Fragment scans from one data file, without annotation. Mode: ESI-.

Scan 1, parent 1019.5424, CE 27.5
* 78.0111 6
* 125.9958 6
* 139.0036 4
* 219.1752 14
* 279.1602 7
* 281.1756 100
* 307.1555 3
* 325.1653 50

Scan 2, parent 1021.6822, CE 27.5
* 97.0659 5
* 415.3213 10
* 433.3319 26
* 471.3496 5
* 489.3592 4
* 507.3689 100
* 522.3571 3

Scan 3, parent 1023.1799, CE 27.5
* 164.0115 4
* 192.0064 58
* 193.0141 41
* 207.0296 19
* 234.0166 4
* 235.0245 4
* 493.0985 100

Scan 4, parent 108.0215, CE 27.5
* 69.9559 4
* 81.0344 3
* 108.0217 100

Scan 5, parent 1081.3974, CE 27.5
* 237.1497 7
* 253.1449 6
* 265.1444 52
* 281.1393 100
* 282.1472 9
* 283.1553 7
* 295.1555 5
* 443.1911 9
* 444.1994 4
* 606.2527 5
* 607.2607 34
* 769.3134 57

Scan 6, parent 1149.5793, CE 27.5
* 101.0244 4
* 103.0149 100
* 913.5156 6
* 1045.5586 91

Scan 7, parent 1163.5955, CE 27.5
* 101.0243 4
* 103.0149 100
* 1059.5737 98

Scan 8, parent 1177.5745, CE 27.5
* 101.0245 5
* 103.0149 85
* 1073.5531 100

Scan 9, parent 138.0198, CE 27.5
* 94.0378 3
* 108.0217 54
* 109.0249 2
* 138.0197 100

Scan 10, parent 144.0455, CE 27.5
* 102.0350 1
* 144.0455 100

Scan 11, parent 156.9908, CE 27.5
* 59.0138 100

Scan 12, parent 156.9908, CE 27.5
* 59.0138 100

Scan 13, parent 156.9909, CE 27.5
* 59.0138 100

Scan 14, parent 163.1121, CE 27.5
* 55.0007 2
* 56.9406 2
* 59.0139 2
* 65.0144 4
* 102.0069 2
* 118.9927 4
* 163.1129 100

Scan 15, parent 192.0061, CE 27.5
* 108.0217 7
* 112.0120 1
* 136.0167 10
* 149.9960 1
* 163.0037 4
* 164.0115 32
* 178.9985 14
* 192.0064 100

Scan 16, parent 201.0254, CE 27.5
* 59.0138 100
* 157.0355 7
* 201.0254 14

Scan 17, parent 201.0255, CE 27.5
* 59.0138 100
* 139.0400 3
* 157.0358 5
* 201.0253 16

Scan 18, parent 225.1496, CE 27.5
* 59.0138 100
* 225.1495 25

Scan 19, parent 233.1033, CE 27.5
* 74.9907 6
* 134.9939 6
* 149.0095 62
* 161.0639 3
* 217.0720 88
* 218.0734 3
* 233.1033 100

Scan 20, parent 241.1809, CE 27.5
* 69.6877 2
* 177.2098 1
* 213.1857 4
* 241.1808 100

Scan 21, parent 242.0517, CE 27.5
* 61.9883 100
* 69.2853 7

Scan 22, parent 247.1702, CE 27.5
* 220.1702 1
* 247.1701 100

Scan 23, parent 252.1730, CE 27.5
* 67.0189 6
* 111.0088 100
* 252.1727 39

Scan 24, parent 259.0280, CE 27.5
* 96.9601 100
* 259.0281 15

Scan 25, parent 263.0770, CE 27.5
* 59.0137 100

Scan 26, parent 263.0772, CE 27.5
* 59.0138 100

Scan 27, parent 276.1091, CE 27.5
* 54.9803 30
* 62.0154 39
* 70.0898 100
* 72.9091 32
* 84.9160 32
* 121.0567 33

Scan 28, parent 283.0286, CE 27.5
* 59.0138 100
* 61.9883 10
* 139.9424 6
* 140.9179 4
* 141.9996 40
* 157.0354 6
* 159.0146 4
* 184.0101 14
* 201.0254 98
* 202.0271 6

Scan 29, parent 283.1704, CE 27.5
* 107.0502 100
* 163.1128 95
* 268.1678 9
* 283.1685 90

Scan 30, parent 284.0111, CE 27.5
* 59.0138 8
* 99.9890 4
* 141.9996 100
* 143.0006 4
* 184.0101 31
* 202.0267 5
* 284.0111 49

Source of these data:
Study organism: Ardisia japonica
MS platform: Q Exactive
Dataset: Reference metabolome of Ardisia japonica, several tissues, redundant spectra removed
